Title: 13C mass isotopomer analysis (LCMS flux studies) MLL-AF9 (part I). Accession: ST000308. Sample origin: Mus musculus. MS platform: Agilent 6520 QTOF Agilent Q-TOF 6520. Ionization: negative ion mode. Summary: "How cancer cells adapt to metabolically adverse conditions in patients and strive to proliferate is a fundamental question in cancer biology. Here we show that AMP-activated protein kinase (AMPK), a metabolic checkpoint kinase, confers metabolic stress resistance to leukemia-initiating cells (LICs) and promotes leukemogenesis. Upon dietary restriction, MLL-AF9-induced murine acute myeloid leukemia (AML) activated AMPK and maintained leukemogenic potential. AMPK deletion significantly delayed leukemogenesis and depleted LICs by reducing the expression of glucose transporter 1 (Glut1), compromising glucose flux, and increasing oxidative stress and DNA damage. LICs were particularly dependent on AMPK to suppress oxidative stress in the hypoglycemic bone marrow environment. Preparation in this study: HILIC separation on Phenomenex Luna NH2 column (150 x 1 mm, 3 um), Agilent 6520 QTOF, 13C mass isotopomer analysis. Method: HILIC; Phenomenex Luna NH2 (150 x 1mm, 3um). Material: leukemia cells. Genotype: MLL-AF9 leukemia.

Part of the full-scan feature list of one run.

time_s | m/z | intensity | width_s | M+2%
1755 | 779.549 | 1.2e3 | 34 | -
1756 | 1029.195 | 4.6e3 | 50 | -
1756 | 914.243 | 2.7e3 | 63 | -
1756 | 679.478 | 2.1e3 | 114 | -
1756 | 751.469 | 1.6e3 | 19 | -
1756 | 329.092 | 1.4e3 | 31 | -
1757 | 823.578 | 1.8e3 | 51 | -
1757 | 590.545 | 1.5e3 | 130 | -
1757 | 618.428 | 1.4e3 | 12 | -
1757 | 248.043 | 1.4e3 | 34 | -
1757 | 257.926 | 1.4e3 | 7 | -
1757 | 981.153 | 1.3e3 | 52 | -
1757 | 683.475 | 1.2e3 | 24 | -
1758 | 771.199 | 4.1e3 | 60 | -
1758 | 681.485 | 1.6e3 | 70 | -
1759 | 1027.196 | 5.1e3 | 49 | -
1759 | 773.179 | 3.2e3 | 19 | -
1760 | 261.056 | 1.6e3 | 26 | -
1760 | 601.516 | 1.3e3 | 43 | -
1761 | 678.473 | 3.4e3 | 102 | -
1761 | 770.196 | 3.1e3 | 54 | -
1761 | 466.133 | 2.6e3 | 11 | -
1761 | 289.058 | 2.4e3 | 50 | -
1761 | 589.541 | 1.6e3 | 121 | -
1761 | 659.525 | 1.4e3 | 37 | 105
1762 | 1031.195 | 1.6e3 | 46 | -
1762 | 347.090 | 1.3e3 | 44 | -
1763 | 742.530 | 2.1e3 | 127 | -
1763 | 326.035 | 2.1e3 | 66 | -
1763 | 572.480 | 1.6e3 | 227 | -
1764 | 725.482 | 2.3e3 | 30 | -
1764 | 176.044 | 1.4e3 | 155 | -
1765 | 775.155 | 1.6e3 | 82 | -
1765 | 618.421 | 1.5e3 | 45 | -
1765 | 777.549 | 1.5e3 | 12 | -
1766 | 466.142 | 2.4e3 | 10 | -
1766 | 445.231 | 2.0e3 | 146 | -
1766 | 525.318 | 1.5e3 | 26 | -
1767 | 585.529 | 4.3e3 | 130 | -
1767 | 682.486 | 1.3e3 | 80 | -
1768 | 852.507 | 1.3e3 | 65 | -
1770 | 841.562 | 2.3e3 | 49 | -
1770 | 330.977 | 1.2e3 | 36 | -
1773 | 739.205 | 1.8e3 | 47 | 37
1773 | 842.562 | 1.3e3 | 38 | -
1774 | 785.245 | 2.6e3 | 40 | -
1774 | 868.581 | 2.5e3 | 51 | -
1774 | 843.576 | 1.5e3 | 42 | -
1774 | 751.456 | 1.4e3 | 15 | -
1775 | 366.266 | 1.7e3 | 44 | -
1775 | 846.593 | 1.5e3 | 10 | -
1775 | 873.596 | 1.5e3 | 15 | -
1776 | 783.246 | 3.9e3 | 45 | -
1776 | 659.527 | 1.5e3 | 17 | -
1777 | 840.562 | 4.1e3 | 48 | -
1778 | 737.210 | 2.3e3 | 53 | -
1778 | 603.297 | 1.5e3 | 42 | -
1779 | 365.263 | 5.4e3 | 54 | -
1779 | 784.248 | 2.4e3 | 43 | -
1779 | 329.286 | 2.0e3 | 40 | -
1779 | 331.105 | 1.2e3 | 17 | -
1783 | 922.529 | 1.5e3 | 18 | -
1785 | 261.055 | 1.6e3 | 73 | -
1785 | 643.433 | 1.5e3 | 67 | -
1786 | 869.585 | 2.3e3 | 50 | 85
1787 | 796.308 | 1.4e3 | 37 | -
1788 | 601.520 | 1.2e3 | 44 | -
1790 | 444.240 | 1.4e3 | 23 | -
1790 | 197.806 | 1.4e3 | 45 | -
1790 | 1042.249 | 1.2e3 | 46 | -
1791 | 921.525 | 2.2e3 | 42 | -
1794 | 211.078 | 1.3e3 | 70 | -
1796 | 769.535 | 3.5e3 | 173 | -
1798 | 1041.247 | 1.4e3 | 72 | -
1800 | 1043.246 | 1.3e3 | 64 | -
1802 | 129.091 | 1.6e3 | 83 | -
1802 | 519.263 | 1.4e3 | 20 | -
1803 | 227.200 | 1.6e3 | 35 | -
1803 | 444.233 | 1.3e3 | 17 | -
1804 | 763.557 | 1.8e3 | 88 | -
1805 | 661.525 | 1.3e3 | 43 | -
1806 | 330.976 | 1.2e3 | 27 | -
1807 | 599.541 | 1.5e3 | 82 | -
1809 | 1103.318 | 1.5e3 | 16 | -
1809 | 780.481 | 1.3e3 | 14 | -
1810 | 1103.336 | 1.6e3 | 39 | -
1811 | 271.154 | 1.3e3 | 30 | -
1812 | 892.593 | 1.8e3 | 69 | -
1812 | 265.147 | 1.6e3 | 36 | -
1812 | 619.431 | 1.6e3 | 26 | -
1812 | 593.256 | 1.5e3 | 21 | -
1813 | 443.235 | 2.7e3 | 119 | -
1813 | 849.638 | 1.5e3 | 69 | -
1813 | 772.538 | 1.2e3 | 26 | -
1814 | 1101.335 | 2.0e3 | 35 | -
1816 | 792.569 | 3.4e3 | 209 | -
1816 | 725.506 | 2.7e3 | 37 | -
1816 | 949.218 | 1.4e3 | 60 | 68
1817 | 771.543 | 1.8e3 | 177 | -
1817 | 893.250 | 1.7e3 | 40 | -
